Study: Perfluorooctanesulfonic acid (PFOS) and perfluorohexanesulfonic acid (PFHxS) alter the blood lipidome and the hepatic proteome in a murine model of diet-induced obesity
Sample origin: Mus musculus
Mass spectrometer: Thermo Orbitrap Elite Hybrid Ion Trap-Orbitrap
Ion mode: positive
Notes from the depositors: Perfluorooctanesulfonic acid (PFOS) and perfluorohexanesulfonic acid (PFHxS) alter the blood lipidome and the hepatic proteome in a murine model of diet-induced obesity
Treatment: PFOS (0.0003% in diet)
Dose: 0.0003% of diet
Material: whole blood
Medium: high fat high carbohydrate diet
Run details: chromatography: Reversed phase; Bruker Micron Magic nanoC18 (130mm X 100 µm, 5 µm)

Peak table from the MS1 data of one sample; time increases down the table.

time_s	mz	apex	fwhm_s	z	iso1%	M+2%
1913	493.030	9.7e2	33	-	-	-
1916	471.184	1.9e3	17	-	-	-
1916	681.228	8.1e2	76	-	-	-
1922	687.200	2.0e3	280	1	41	-
1922	617.136	1.4e3	255	-	-	-
1925	529.072	8.2e2	41	-	-	-
1927	624.236	1.7e3	263	-	-	-
1927	653.142	1.0e3	33	-	-	-
1929	504.119	1.8e3	7	1	41	-
1930	760.219	1.5e3	41	-	-	-
1930	357.188	8.7e2	41	-	-	-
1933	541.121	1.3e4	841	1	37	-
1933	550.217	2.0e3	446	-	-	-
1936	714.428	8.2e2	25	-	-	-
1936	552.656	8.0e2	8	-	-	-
1937	529.349	9.0e2	17	-	-	-
1939	356.280	1.1e3	45	-	-	-
1940	432.090	1.8e3	29	-	-	-
1940	614.178	1.8e3	311	-	-	-
1940	630.406	9.4e2	24	-	-	-
1942	432.885	6.6e3	18	-	-	-
1942	452.870	2.2e3	15	-	-	-
1942	591.348	1.1e3	18	-	-	-
1942	509.272	9.2e2	101	-	-	-
1942	566.070	9.0e2	15	-	-	-
1944	428.891	3.4e3	18	-	-	-
1944	434.882	2.7e3	18	-	-	-
1944	653.143	9.7e2	37	-	-	-
1945	540.158	2.0e3	765	-	-	-
1947	639.394	9.6e2	13	-	-	-
1947	621.875	8.8e2	28	-	-	-
1950	625.236	8.1e2	106	-	-	-
1950	586.357	8.1e2	9	-	-	-
1951	758.453	1.5e3	21	-	-	-
1951	643.888	1.2e3	25	-	-	-
1951	674.432	9.1e2	24	-	-	-
1952	685.897	9.0e2	32	-	-	-
1952	404.249	8.1e2	27	-	-	-
1954	657.387	1.4e3	25	-	-	-
1954	816.214	9.5e2	26	-	-	-
1954	635.374	9.4e2	28	2	87	-
1957	399.163	1.5e3	14	-	-	-
1957	802.479	1.1e3	20	-	-	-
1957	665.901	9.9e2	45	2	102	-
1957	707.910	8.7e2	30	-	-	-
1961	718.458	1.2e3	18	1	55	-
1961	561.339	1.1e3	70	-	-	-
1961	697.361	9.5e2	31	-	-	-
1964	679.400	1.3e3	29	2	77	-
1964	683.420	1.2e3	29	-	-	-
1964	631.353	1.1e3	52	-	-	-
1968	687.914	1.1e3	39	2	85	-
1968	648.380	9.2e2	65	-	-	-
1968	710.429	8.8e2	34	-	-	-
1968	357.188	8.0e2	27	-	-	-
1972	543.117	3.4e3	491	-	-	-
1972	701.414	1.3e3	26	2	94	-
1972	727.446	1.1e3	25	2	70	-
1972	762.484	8.1e2	13	-	-	-
1974	441.210	2.0e3	37	-	-	-
1974	723.928	8.1e2	29	-	-	-
1977	353.230	4.2e3	30	-	-	-
1977	483.353	1.4e3	22	-	-	-
1977	675.379	1.2e3	39	-	-	-
1977	709.927	1.0e3	42	-	-	-
1977	741.387	8.3e2	22	-	-	-
1979	505.335	6.3e3	25	1	25	-
1979	542.324	2.0e3	12	-	-	-
1979	500.379	2.0e3	25	-	-	-
1979	745.440	1.1e3	20	-	-	-
1980	736.432	1.2e3	30	-	-	-
1980	426.177	1.0e3	9	-	-	-
1980	547.332	8.7e2	43	-	-	-
1980	699.930	8.5e2	36	-	-	-
1982	451.303	1.3e3	32	-	-	-
1982	753.953	8.2e2	20	-	-	-
1984	440.088	7.2e3	13	1	22	-
1984	655.382	9.9e2	15	-	-	-
1984	710.953	9.8e2	90	-	-	-
1984	380.241	8.9e2	7	-	-	-
1985	462.069	2.5e3	13	-	-	-
1985	358.049	1.5e3	105	-	-	-
1985	414.095	1.3e3	42	-	-	-
1985	692.406	1.1e3	50	-	-	-
1985	401.000	1.1e3	28	-	-	-
1985	465.246	9.8e2	79	-	-	-
1987	780.458	8.3e2	14	-	-	-
1989	431.091	5.7e3	37	-	-	-
1989	478.208	3.7e3	27	1	26	-
1989	399.199	3.2e3	30	-	-	-
1989	688.939	1.5e3	78	-	-	-
1989	427.230	1.4e3	56	-	-	-
1989	719.405	9.5e2	36	-	-	-
1989	460.275	9.3e2	18	-	-	-
1991	430.888	1.2e4	10	-	-	-
1991	432.885	9.4e3	10	-	-	-
1991	428.891	5.6e3	10	-	-	-
1991	452.870	4.3e3	9	-	-	-
1991	434.882	3.5e3	10	-	-	-
1991	454.867	3.5e3	9	-	-	-
1991	450.873	2.0e3	12	-	-	-
1991	644.913	1.4e3	35	-	-	-
1991	359.204	9.1e2	10	-	-	-
1993	441.297	8.8e3	82	-	-	-
1993	469.328	3.9e3	31	1	32	-
1993	373.220	3.3e3	107	-	-	-
1993	359.240	3.0e3	111	-	-	-
1993	421.329	2.5e3	36	-	-	-
1993	591.358	1.3e3	28	-	-	-
1993	352.239	1.1e3	30	-	-	-
1993	415.230	1.1e3	9	-	-	-
1993	462.213	1.0e3	39	-	-	-
1993	525.267	1.0e3	62	-	-	-
1993	426.218	8.6e2	19	-	-	-
1993	439.194	8.2e2	12	-	-	-
1993	373.273	8.2e2	14	-	-	-
1993	447.292	8.1e2	10	-	-	-
1994	469.099	1.2e4	485	-	-	-
1994	426.291	2.4e3	153	-	-	-
1994	353.194	2.0e3	133	-	-	-
1994	455.313	1.6e3	182	-	-	-
1994	405.224	1.4e3	44	-	-	-
1994	387.098	1.4e3	88	-	-	-
1994	483.133	1.1e3	81	-	-	-
1994	381.152	1.1e3	112	-	-	-
1994	500.243	9.9e2	10	-	-	-
1994	485.288	9.7e2	26	-	-	-
1994	517.277	8.4e2	35	-	-	-
1996	369.124	1.6e3	110	-	-	-
1996	414.080	1.4e3	50	-	-	-
1996	385.183	1.4e3	113	-	-	-
1997	417.040	1.5e3	24	-	-	-
1997	577.334	1.4e3	97	-	-	-
1997	374.102	1.2e3	39	-	-	-
1997	399.005	1.2e3	30	-	-	-
1997	702.439	1.1e3	83	-	-	-
1997	776.231	1.0e3	24	-	-	-
1997	442.075	8.5e2	73	-	-	-
1999	358.071	3.3e3	28	-	-	-
1999	442.301	2.6e3	59	-	-	-
1999	409.115	2.2e3	82	-	-	-
1999	559.324	1.2e3	102	-	-	-
1999	489.246	9.2e2	45	-	-	-
1999	374.202	8.2e2	29	-	-	-
1999	371.204	8.0e2	44	-	-	-
2000	470.098	3.0e3	245	-	-	-
2000	433.256	2.0e3	156	-	-	-
2000	476.019	1.1e3	55	-	-	-
2000	443.141	8.4e2	16	-	-	-
2003	380.200	6.2e3	10	-	-	-
2003	438.197	3.4e3	133	-	-	-
2003	519.234	1.1e3	32	-	-	-
2003	401.215	1.1e3	13	-	-	-
2003	539.146	1.0e3	29	-	-	-
2003	471.078	9.9e2	28	-	-	-
2003	551.319	8.1e2	14	-	-	-
2007	367.173	3.0e3	104	-	-	-
2007	451.164	2.5e3	52	-	-	-
2007	415.273	2.3e3	74	-	-	-
2007	479.298	1.9e3	56	-	-	-
2007	427.068	1.7e3	67	-	-	-
2007	395.080	1.3e3	166	-	-	-
2007	447.345	1.1e3	39	-	-	-
2010	351.178	6.0e3	113	-	-	-
2010	419.240	5.9e3	137	-	-	-
2010	357.049	5.0e3	101	-	-	-
2010	357.203	4.9e3	108	1	23	-
2010	383.204	2.7e3	102	-	-	-
2010	361.032	1.8e3	83	-	-	-
2010	419.315	1.7e3	53	-	-	-
2010	423.199	1.6e3	157	-	-	-
2010	437.214	1.5e3	127	-	-	-
2010	473.146	1.4e3	67	-	-	-
2010	453.210	1.3e3	83	-	-	-
2010	391.173	1.2e3	117	-	-	-
2010	852.249	9.1e2	16	-	-	-
2010	517.314	8.7e2	75	-	-	-
2010	455.086	8.1e2	19	-	-	-
2014	431.261	5.4e3	24	-	-	-
2014	350.987	2.6e3	76	-	-	-
2014	481.156	2.2e3	122	-	-	-
2014	393.188	1.9e3	143	-	-	-
2014	503.319	1.8e3	27	-	-	-
2014	658.413	1.1e3	85	-	-	-
2014	350.166	1.1e3	58	-	-	-
2018	365.136	3.6e3	151	-	-	-
2018	362.024	2.9e3	108	-	-	-
2018	464.282	2.8e3	20	-	-	-
2018	367.209	2.7e3	127	-	-	-
2018	351.142	1.6e3	76	-	-	-
2018	351.251	1.4e3	103	-	-	-
2018	433.219	1.4e3	104	-	-	-
2018	375.078	1.2e3	133	-	-	-
2020	399.021	7.8e3	62	-	-	-
2020	401.036	3.6e3	35	-	-	-
2020	475.018	3.6e3	83	-	-	-
2020	503.134	3.3e3	16	-	-	-
2020	475.266	3.0e3	102	-	-	-
2020	449.149	2.8e3	44	-	-	-
2020	359.070	2.2e3	38	-	-	-
2020	353.158	2.0e3	108	-	-	-
2020	365.106	1.9e3	122	-	-	-
2020	473.251	1.5e3	133	-	-	-
2020	593.329	1.3e3	91	-	-	-
2023	498.288	1.1e4	30	1	23	-
2023	480.277	1.0e4	30	1	27	-
2023	516.298	1.0e4	32	1	29	-
2023	560.261	8.4e3	26	1	26	-
2023	554.244	7.5e3	30	1	27	-
2023	413.096	6.6e3	56	-	-	-
2023	533.324	6.3e3	30	1	31	-
2023	484.249	5.3e3	33	-	-	-
2023	520.269	5.3e3	32	1	36	-
2023	409.220	2.6e3	100	-	-	-
2023	397.183	1.8e3	103	-	-	-
2023	363.141	1.8e3	89	-	-	-
2023	369.225	1.7e3	78	-	-	-
2023	405.188	1.7e3	96	-	-	-
2023	394.082	1.6e3	81	-	-	-
2023	479.262	1.4e3	73	-	-	-
2023	476.192	1.4e3	32	-	-	-
2023	409.256	1.1e3	93	-	-	-
2023	576.409	1.0e3	29	-	-	-
2023	791.475	9.2e2	31	-	-	-
2023	435.199	9.1e2	48	-	-	-
2027	393.086	1.3e4	34	1	12	-
2027	389.193	4.6e3	48	-	-	-
2027	502.259	3.3e3	27	1	36	-
2027	369.188	2.8e3	113	-	-	-
2027	377.193	2.5e3	76	-	-	-
2027	407.204	2.4e3	101	-	-	-
2027	417.261	2.3e3	178	-	-	-
2027	381.261	2.1e3	119	-	-	-
2027	371.183	1.8e3	50	-	-	-
2027	420.244	1.8e3	101	-	-	-
2027	457.256	1.7e3	134	-	-	-
2027	383.168	1.7e3	108	-	-	-
2027	375.120	1.6e3	41	-	-	-
2027	359.182	1.6e3	107	-	-	-
2027	381.022	1.4e3	138	-	-	-
2027	455.181	1.3e3	16	-	-	-
2027	501.282	1.3e3	59	-	-	-
2027	401.288	1.1e3	16	-	-	-
2027	519.292	1.0e3	27	-	-	-
2027	421.183	1.0e3	62	-	-	-
2027	637.107	8.8e2	59	-	-	-
2030	377.230	9.5e3	59	1	22	-
2030	471.130	4.7e3	37	1	27	-
2030	365.193	4.3e3	117	-	-	-
2030	393.225	3.7e3	112	-	-	-
2030	459.271	3.3e3	135	-	-	-
2030	379.209	2.3e3	116	-	-	-
2030	361.162	1.8e3	80	-	-	-
2030	431.240	1.6e3	151	-	-	-
2030	383.026	1.5e3	162	-	-	-
2030	399.214	1.5e3	75	-	-	-
2030	449.251	1.5e3	172	-	-	-
2030	393.209	1.4e3	176	-	-	-
2030	350.088	1.3e3	92	-	-	-
2030	413.007	1.2e3	42	-	-	-
2030	461.251	1.1e3	157	-	-	-
2030	383.241	1.0e3	16	-	-	-
2030	385.220	9.9e2	26	-	-	-
2030	393.262	9.8e2	19	-	-	-
2032	425.287	1.0e4	151	-	-	-
2032	363.177	3.8e3	110	-	-	-
2032	385.235	3.7e3	114	-	-	-
2032	381.188	3.3e3	119	-	-	-
2032	379.172	2.6e3	104	-	-	-
2032	365.157	2.5e3	118	-	-	-
2032	417.224	2.1e3	134	-	-	-
2032	383.156	1.9e3	31	-	-	-
2032	353.146	1.8e3	24	-	-	-
2032	653.333	1.4e3	214	-	-	-
2032	387.214	1.3e3	60	-	-	-
2032	379.245	1.2e3	165	-	-	-
2032	419.204	1.2e3	77	-	-	-
2032	427.246	1.1e3	53	-	-	-
2032	350.202	1.1e3	76	-	-	-
2032	457.045	9.9e2	35	-	-	-
2032	443.031	9.6e2	50	-	-	-
2032	540.286	8.3e2	16	-	-	-
2034	477.282	2.4e3	127	-	-	-
2034	501.109	2.1e3	25	-	-	-
2034	387.235	1.2e3	65	-	-	-
2034	855.204	1.2e3	20	-	-	-
2037	760.199	6.7e3	81	1	60	44
2037	850.249	2.8e3	59	1	79	45
2037	375.178	2.0e3	75	-	-	-
2037	595.157	1.6e3	81	-	-	-
2037	481.159	1.5e3	18	-	-	-
2037	398.081	1.0e3	25	-	-	-
2037	426.218	1.0e3	40	-	-	-
2039	455.225	4.0e3	12	-	-	-
2039	397.221	1.4e3	72	-	-	-
2039	482.154	1.4e3	179	-	-	-
2039	471.220	1.2e3	35	-	-	-
2039	575.318	1.2e3	137	-	-	-
2039	364.181	1.1e3	43	-	-	-
2039	437.251	1.1e3	98	-	-	-
2039	465.246	9.6e2	40	-	-	-
2040	359.218	7.4e3	151	-	-	-
2040	429.261	6.0e3	12	1	24	-
2040	373.198	4.6e3	116	-	-	-
2040	353.248	3.5e3	12	-	-	-
2040	361.198	3.4e3	100	-	-	-
2040	371.258	1.9e3	17	-	-	-
2040	445.256	1.5e3	150	-	-	-
2040	415.232	1.5e3	19	-	-	-
2040	374.230	1.1e3	55	-	-	-
2040	369.241	1.0e3	104	-	-	-
2040	634.450	9.5e2	14	-	-	-
2040	535.324	9.0e2	16	-	-	-
2040	365.266	8.1e2	26	-	-	-
2042	389.251	1.0e4	15	1	15	-
2042	351.214	4.9e3	98	1	21	-
2042	401.230	4.2e3	86	-	-	-
2042	425.215	3.9e3	121	-	-	-
2042	457.129	2.6e3	22	-	-	-
2042	407.241	2.1e3	173	-	-	-
2042	421.220	2.0e3	139	-	-	-
2042	363.022	1.3e3	106	-	-	-
2042	382.044	1.3e3	94	-	-	-
2042	385.005	1.3e3	146	-	-	-
2042	358.248	9.9e2	35	-	-	-
2044	557.219	2.5e3	8	-	-	-
2044	379.263	2.0e3	143	-	-	-
2044	427.282	1.8e3	103	-	-	-
2044	502.087	1.6e3	47	-	-	-
2044	397.096	1.3e3	85	-	-	-
2044	396.068	1.3e3	96	-	-	-
2044	425.127	1.3e3	109	-	-	-
2044	406.138	1.1e3	40	-	-	-
2045	480.157	5.7e3	127	-	-	-
2045	430.888	4.6e3	25	-	-	-
2045	623.153	2.7e3	13	-	-	-
2045	401.159	1.6e3	48	-	-	-
2045	766.155	1.5e3	84	1	64	-
2045	403.209	1.2e3	140	-	-	-
2045	352.182	1.2e3	73	-	-	-
2045	455.240	1.0e3	23	-	-	-
2047	441.152	1.2e4	13	1	18	-
2047	557.172	3.9e3	158	-	-	-
2047	395.204	1.7e3	163	-	-	-
2047	400.020	1.6e3	102	-	-	-
2047	447.235	1.1e3	131	-	-	-
2047	395.117	8.9e2	32	-	-	-
2051	393.014	8.9e3	22	-	-	-
2051	421.256	8.1e3	17	-	-	-
2051	353.100	6.3e3	15	-	-	-
2051	433.276	3.1e3	9	-	-	-
2051	401.058	2.8e3	14	-	-	-
2051	395.105	2.3e3	17	-	-	-
2051	352.267	2.2e3	68	-	-	-
2051	401.267	2.1e3	126	-	-	-
2051	615.178	2.0e3	15	-	-	-
2051	369.012	1.9e3	67	-	-	-
2051	363.252	1.9e3	20	-	-	-
2051	361.266	1.5e3	70	-	-	-
2051	383.258	1.3e3	157	-	-	-
2051	461.211	1.3e3	14	-	-	-
2051	567.048	1.2e3	60	-	-	-
2051	449.096	9.0e2	14	-	-	-
2054	501.077	9.4e3	21	1	26	-
2054	375.097	7.2e3	15	-	-	-
2054	353.040	4.9e3	67	-	-	-
2054	371.316	4.2e3	18	-	-	-
2054	427.059	3.1e3	29	-	-	-
2054	367.074	2.3e3	16	-	-	-
2054	415.246	1.7e3	176	-	-	-
2054	396.975	1.4e3	54	-	-	-
2054	475.036	1.3e3	26	-	-	-
2054	402.233	9.6e2	37	-	-	-
2058	373.273	6.4e3	15	-	-	-
2058	371.240	5.2e3	20	-	-	-
2058	368.103	2.8e3	14	-	-	-
2058	392.288	2.6e3	23	-	-	-
2058	435.235	2.4e3	32	-	-	-
2058	429.246	2.3e3	18	-	-	-
2058	381.225	1.4e3	155	-	-	-
2058	395.241	1.2e3	151	-	-	-
2058	548.058	9.1e2	23	-	-	-
2062	556.172	1.2e4	151	-	-	-
2062	563.375	5.3e3	19	-	-	-
2062	387.250	2.6e3	145	-	-	-
2062	558.419	1.6e3	16	-	-	-
2062	404.249	1.2e3	65	-	-	-
2062	564.089	1.1e3	54	-	-	-
2062	399.005	1.1e3	47	-	-	-
2067	463.303	6.4e3	69	1	23	-
2067	451.230	1.8e3	64	-	-	-
2067	469.197	1.7e3	14	-	-	-
2067	525.373	1.6e3	308	-	-	-
2067	830.546	1.6e3	176	-	-	-
2067	393.261	1.1e3	29	-	-	-
2067	443.083	1.0e3	43	-	-	-
2067	483.257	1.0e3	40	-	-	-
2067	666.925	9.1e2	38	-	-	-
2068	501.086	5.8e3	72	1	36	33
2068	370.314	2.3e3	40	-	-	-
